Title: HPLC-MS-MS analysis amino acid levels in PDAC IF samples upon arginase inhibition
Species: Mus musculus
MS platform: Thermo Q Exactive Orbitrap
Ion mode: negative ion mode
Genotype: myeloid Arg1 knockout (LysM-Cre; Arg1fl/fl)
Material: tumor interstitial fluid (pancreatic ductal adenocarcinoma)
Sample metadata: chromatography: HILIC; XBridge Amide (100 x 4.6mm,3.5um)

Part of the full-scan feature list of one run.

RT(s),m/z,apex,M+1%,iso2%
563,464.961,4.3e4,-,-
564,157.045,4.2e5,-,-
564,420.933,2.3e5,-,-
564,392.938,2.1e5,-,-
564,294.960,2.0e5,-,-
564,157.401,1.1e5,-,-
564,324.953,7.5e4,-,-
564,157.017,7.1e4,-,-
564,490.914,5.5e4,-,-
564,307.115,4.7e4,-,-
564,396.983,4.3e4,-,-
565,322.956,4.9e5,-,-
565,224.978,4.0e5,-,-
565,82.003,1.4e5,-,-
565,474.940,9.8e4,-,-
567,404.959,2.9e5,-,-
567,157.043,2.8e5,-,-
567,376.964,1.8e5,-,-
567,269.004,1.8e5,-,-
567,351.008,1.5e5,-,-
567,312.926,1.4e5,-,-
567,458.966,1.3e5,-,-
567,225.061,9.9e4,-,-
567,435.031,4.6e4,-,-
568,140.843,3.5e5,-,-
568,140.238,2.3e5,-,-
568,278.986,2.0e5,-,-
568,394.930,1.3e5,-,-
568,214.949,8.3e4,-,-
568,215.032,7.8e4,-,-
568,298.950,7.7e4,-,-
568,80.251,4.1e4,-,-
570,140.997,6.1e5,-,-
570,141.005,4.1e5,-,-
570,156.028,2.4e5,-,-
571,141.028,5.3e5,-,-
571,486.962,1.9e5,-,-
571,157.011,1.7e5,-,-
571,198.075,1.5e5,-,-
571,245.076,6.4e4,-,-
572,140.668,4.8e5,-,-
572,296.952,2.2e5,-,-
572,476.933,1.3e5,-,-
572,433.011,1.3e5,-,-
572,89.002,9.1e4,-,-
574,82.003,4.0e5,-,-
574,141.366,3.4e5,-,-
574,360.990,2.8e5,-,-
574,378.956,2.0e5,-,-
574,180.059,1.6e5,-,-
574,304.878,1.1e5,-,-
574,386.821,8.3e4,-,-
575,470.988,3.3e5,-,-
575,141.799,3.1e5,-,-
575,442.993,2.0e5,-,-
575,144.024,1.8e5,-,-
575,321.017,1.6e5,-,-
575,222.929,1.6e5,-,-
575,389.988,8.3e4,-,-
575,362.051,6.0e4,-,-
577,253.030,6.8e5,-,-
577,198.975,4.3e5,-,-
577,335.034,3.9e5,-,-
577,143.023,2.7e5,-,-
577,282.975,2.0e5,-,-
577,212.090,1.8e5,-,-
577,76.258,1.7e5,-,-
577,364.979,1.6e5,-,-
577,223.112,1.6e5,-,-
577,97.026,1.2e5,-,-
577,390.034,1.0e5,-,-
577,380.953,8.2e4,-,-
577,305.084,7.9e4,-,-
578,223.009,5.6e5,-,-
578,170.044,5.0e5,-,-
578,305.005,4.9e5,-,-
578,223.011,4.2e5,-,-
578,460.959,1.2e5,-,-
578,102.957,6.6e4,-,-
580,112.986,1.5e5,-,-
581,141.029,6.5e5,-,-
581,362.982,4.7e5,-,-
581,444.985,3.9e5,-,-
581,82.003,3.6e5,-,-
581,127.996,3.4e5,-,-
581,172.031,2.6e5,-,-
581,141.803,2.5e5,-,-
581,406.002,1.9e5,-,-
581,456.017,1.4e5,-,-
581,387.234,8.0e4,-,-
581,120.020,7.5e4,-,-
581,127.040,7.5e4,-,-
582,417.037,3.3e5,-,-
582,200.973,1.4e5,-,-
582,96.758,1.1e5,-,-
582,323.004,7.4e4,-,-
584,140.241,5.2e5,-,-
584,155.032,1.6e5,-,-
584,115.059,6.5e4,-,-
585,280.978,5.5e5,-,-
585,222.932,1.9e5,-,-
585,446.982,1.2e5,-,-
585,304.963,8.5e4,-,-
585,185.043,7.7e4,-,-
585,341.026,5.5e4,-,-
587,140.669,5.8e5,-,-
587,223.035,2.1e5,-,-
588,389.291,2.8e5,28,-
588,141.047,2.2e5,-,-
588,387.228,5.8e4,-,-
589,222.930,1.4e5,-,-
589,222.982,1.2e5,-,-
589,129.006,8.6e4,-,-
589,89.015,5.7e4,-,-
591,304.877,1.3e5,-,-
591,260.998,5.3e4,-,-
592,82.003,3.2e5,-,-
592,259.022,1.7e5,-,-
594,223.370,1.0e5,-,-
594,222.669,7.4e4,-,-
595,490.006,8.1e4,-,-
595,129.019,7.2e4,-,-
595,102.020,5.8e4,-,-
595,104.035,5.3e4,-,-
596,141.003,3.2e5,-,-
596,130.051,1.4e5,-,-
596,304.995,1.2e5,-,-
596,386.021,7.2e4,-,-
598,427.019,4.7e5,-,-
598,408.003,1.8e5,-,-
598,492.990,1.4e5,-,-
598,365.268,5.9e4,-,-
598,305.057,5.3e4,-,-
599,260.976,2.4e5,-,-
599,282.958,2.1e5,-,-
599,305.169,1.0e5,-,-
599,129.039,5.7e4,-,-
599,387.233,5.1e4,-,-
600,129.006,9.3e4,-,-
600,117.976,7.5e4,-,-
602,140.242,1.5e5,-,-
602,223.110,1.3e5,-,-
602,196.059,1.1e5,-,-
602,89.047,9.4e4,-,-
602,380.953,4.8e4,-,-
603,140.667,4.2e5,-,-
603,141.074,3.8e5,-,-
603,140.959,3.3e5,-,-
603,304.999,1.0e5,-,-
603,341.974,4.9e4,-,-
605,140.999,6.6e5,-,-
605,446.965,1.2e5,-,-
605,222.983,8.4e4,-,-
605,102.028,4.9e4,-,-
606,178.973,5.3e5,-,-
606,410.988,2.1e5,-,-
606,364.961,1.8e5,-,-
606,381.009,1.2e5,-,-
606,177.041,7.0e4,-,-
606,428.022,6.8e4,-,-
608,141.366,3.1e5,-,-
608,326.000,2.6e5,-,-
608,222.929,1.3e5,-,-
608,282.252,4.7e4,-,-
609,102.957,4.2e4,-,-
610,304.018,3.5e5,-,-
610,418.326,3.4e5,17,-
610,141.031,1.8e5,-,-
610,299.006,1.4e5,-,-
610,463.013,1.2e5,-,-
610,140.901,8.1e4,-,-
610,129.006,6.2e4,-,-
610,342.979,5.3e4,-,-
610,113.055,3.6e4,-,-
612,141.368,3.8e5,-,-
612,346.019,1.1e5,-,-
612,140.988,7.9e4,-,-
612,122.023,7.7e4,-,-
612,89.113,7.1e4,-,-
612,305.170,5.6e4,-,-
612,280.236,4.9e4,-,-
612,380.936,3.9e4,-,-
613,89.003,8.5e4,-,-
613,156.912,8.2e4,-,-
615,141.051,1.0e5,-,-
615,127.006,5.9e4,-,-
615,423.977,5.9e4,-,-
615,89.015,4.5e4,-,-
616,99.006,5.9e5,-,-
616,181.009,2.8e5,-,-
616,142.996,6.3e4,-,-
616,201.020,5.8e4,-,-
616,426.962,3.3e4,-,-
617,78.959,2.2e5,-,-
617,141.039,1.7e5,-,-
617,303.034,3.9e4,-,-
619,141.074,2.7e5,-,-
619,215.015,4.4e4,-,-
620,265.075,4.1e5,-,-
620,140.667,3.5e5,-,-
620,120.017,2.1e5,-,-
620,180.038,1.1e5,-,-
620,197.049,1.1e5,-,-
620,428.068,4.7e4,-,-
620,236.999,2.9e4,-,-
620,75.028,1.9e4,-,-
622,143.991,2.9e5,-,-
623,99.006,6.0e5,-,-
623,129.019,3.5e5,-,-
623,196.994,3.0e5,-,-
623,60.018,9.0e4,-,-
623,140.239,7.8e4,-,-
623,233.030,7.0e4,-,-
623,125.043,5.9e4,-,-
623,180.088,4.4e4,-,-
623,328.984,3.6e4,-,-
623,76.970,3.2e4,-,-
623,346.056,2.8e4,-,-
625,146.966,2.4e5,-,-
625,154.062,2.3e5,-,-
625,163.073,2.0e5,-,-
625,174.002,1.1e5,-,-
625,190.036,5.7e4,-,-
625,406.086,5.3e4,-,-
625,146.983,5.1e4,-,-
625,197.970,3.8e4,-,-
625,108.042,2.6e4,-,-
625,403.306,2.4e4,-,-
625,222.098,2.2e4,-,-
626,83.025,4.6e5,-,-
626,119.947,1.4e5,-,-
626,130.957,1.1e5,-,-
626,215.033,6.5e4,-,-
626,165.040,6.5e4,-,-
626,293.028,6.4e4,-,-
626,123.061,5.8e4,-,-
626,226.012,4.8e4,-,-
626,121.944,4.7e4,-,-
626,227.059,3.9e4,-,-
626,175.025,3.5e4,-,-
626,124.007,3.5e4,-,-
626,145.062,3.3e4,-,-
626,131.046,2.2e4,-,-
626,323.029,1.7e4,-,-
628,78.959,3.2e5,-,-
628,160.911,2.1e5,-,-
628,173.004,2.1e5,-,-
628,173.009,2.0e5,-,-
628,135.030,1.1e5,-,-
628,175.001,9.7e4,-,-
628,114.936,6.4e4,-,-
628,137.024,4.1e4,-,-
628,198.990,3.9e4,-,-
628,168.991,3.1e4,-,-
628,130.023,2.8e4,-,-
628,346.066,2.2e4,-,-
628,85.005,1.4e4,-,-
629,208.986,3.0e5,10,-
629,158.912,2.2e5,-,-
629,142.999,2.1e5,-,-
629,132.953,1.5e5,-,-
629,324.083,1.1e5,-,-
629,167.878,8.0e4,-,-
629,169.878,7.2e4,-,-
629,171.006,6.9e4,-,-
629,212.927,5.9e4,-,-
629,158.939,3.3e4,-,-
629,112.988,2.9e4,-,-
629,136.946,2.7e4,-,-
629,74.962,2.6e4,-,-
629,259.970,1.8e4,-,-
629,108.046,1.2e4,-,-
630,98.972,6.0e5,-,-
630,88.936,6.1e4,-,-
630,110.072,4.3e4,-,-
630,124.999,4.0e4,-,-
630,134.949,4.0e4,-,-
630,154.928,3.4e4,-,-
630,229.012,2.9e4,-,-
630,422.060,2.1e4,-,-
630,393.278,1.7e4,-,-
630,138.056,1.4e4,-,-
632,89.113,8.3e4,-,-
632,140.970,7.5e4,-,-
632,89.015,7.5e4,-,-
632,125.900,3.8e4,-,-
632,276.950,2.6e4,-,-
632,101.981,2.5e4,-,-
632,119.030,2.3e4,-,-
632,136.101,2.3e4,-,-
632,311.975,1.4e4,-,-
634,98.972,5.4e5,-,-
634,89.047,1.1e5,-,-
634,194.947,6.2e4,-,-
634,131.085,1.5e4,-,-
635,237.989,7.1e4,-,-
635,89.044,4.9e4,-,-
635,142.016,2.5e4,-,-
635,362.039,1.5e4,-,-
635,115.051,1.2e4,-,-
636,125.900,4.0e4,-,-
636,116.935,3.1e4,-,-
636,113.036,1.6e4,-,-
636,186.114,1.4e4,-,-
638,94.925,9.8e4,-,-
638,122.985,5.0e4,-,-
638,223.997,3.2e4,-,-
638,133.009,3.0e4,-,-
638,188.020,2.7e4,-,-
638,254.968,2.7e4,-,-
638,323.078,2.7e4,-,-
638,127.999,2.3e4,-,-
638,144.002,1.6e4,-,-
638,140.017,1.4e4,-,-
639,66.018,4.4e4,-,-
639,228.064,4.0e4,-,-
639,280.036,3.5e4,-,-
639,171.874,2.1e4,-,-
639,269.249,2.0e4,-,-
639,268.901,1.2e4,-,-
639,200.020,1.2e4,-,-
641,217.989,2.2e4,-,-
641,165.067,2.0e4,-,-
641,96.966,1.7e4,-,-
641,141.055,1.5e4,-,-
642,61.020,4.0e4,-,-
642,149.047,1.3e4,-,-
642,89.006,1.3e4,-,-
644,122.025,4.6e4,-,-
645,218.035,6.9e4,-,-
645,60.020,2.9e4,-,-
645,136.101,2.1e4,-,-
645,224.086,1.3e4,-,-
645,199.097,1.1e4,-,-
647,210.983,9.0e4,-,-
647,89.044,6.5e4,-,-
647,130.092,2.0e4,-,-
647,162.940,1.1e4,-,-
649,89.048,9.6e4,-,-
649,157.045,1.2e4,-,-
650,146.046,6.4e4,-,-
650,169.047,3.6e4,-,-
652,142.999,2.0e5,-,-
652,243.083,1.1e5,18,-
652,89.002,1.0e5,-,-
652,340.057,3.8e4,-,-
652,60.020,3.6e4,-,-
652,228.000,3.4e4,-,-
652,137.024,2.5e4,-,-
652,398.825,1.8e4,-,-
652,90.030,1.7e4,-,-
652,87.020,1.5e4,-,-
652,133.021,1.5e4,-,-
652,97.973,1.2e4,-,-
653,198.908,7.2e4,-,-
653,236.005,2.3e4,-,-
653,356.104,2.2e4,-,-
653,119.039,2.0e4,-,-
653,100.040,1.6e4,-,-
653,155.009,1.5e4,-,-
653,146.983,1.2e4,-,-
655,332.059,1.1e4,-,-
656,89.036,3.3e4,-,-
656,89.006,1.2e4,-,-
658,123.056,1.6e4,-,-
658,270.935,1.4e4,-,-
659,134.018,2.0e5,-,-
659,133.009,3.5e4,-,-
659,88.634,3.2e4,-,-
659,141.800,1.9e4,-,-
659,140.240,1.8e4,-,-
661,137.105,7.1e5,-,-
661,78.959,2.2e5,-,-
661,142.999,2.1e5,-,-
661,89.048,1.0e5,-,-
661,140.986,3.1e4,-,-
661,329.030,2.5e4,-,-
662,132.954,2.7e4,-,-
662,132.973,1.6e4,-,-
662,268.901,1.3e4,-,-
662,126.020,1.2e4,-,-
664,89.015,5.1e4,-,-
664,125.900,3.5e4,-,-
664,140.998,2.1e4,-,-
664,116.007,1.3e4,-,-
665,145.014,7.1e4,-,-
665,133.010,3.6e4,-,-
665,220.032,2.3e4,-,-
665,144.030,1.3e4,-,-
667,89.022,2.2e5,-,-
667,88.936,5.1e4,-,-
667,202.987,1.8e4,-,-
668,89.002,1.0e5,-,-
668,60.020,3.8e4,-,-
668,100.969,2.6e4,-,-
670,89.033,4.1e4,-,-
670,314.980,3.0e4,-,-
670,178.840,2.1e4,-,-
670,130.092,1.8e4,-,-
670,96.960,1.7e4,-,-
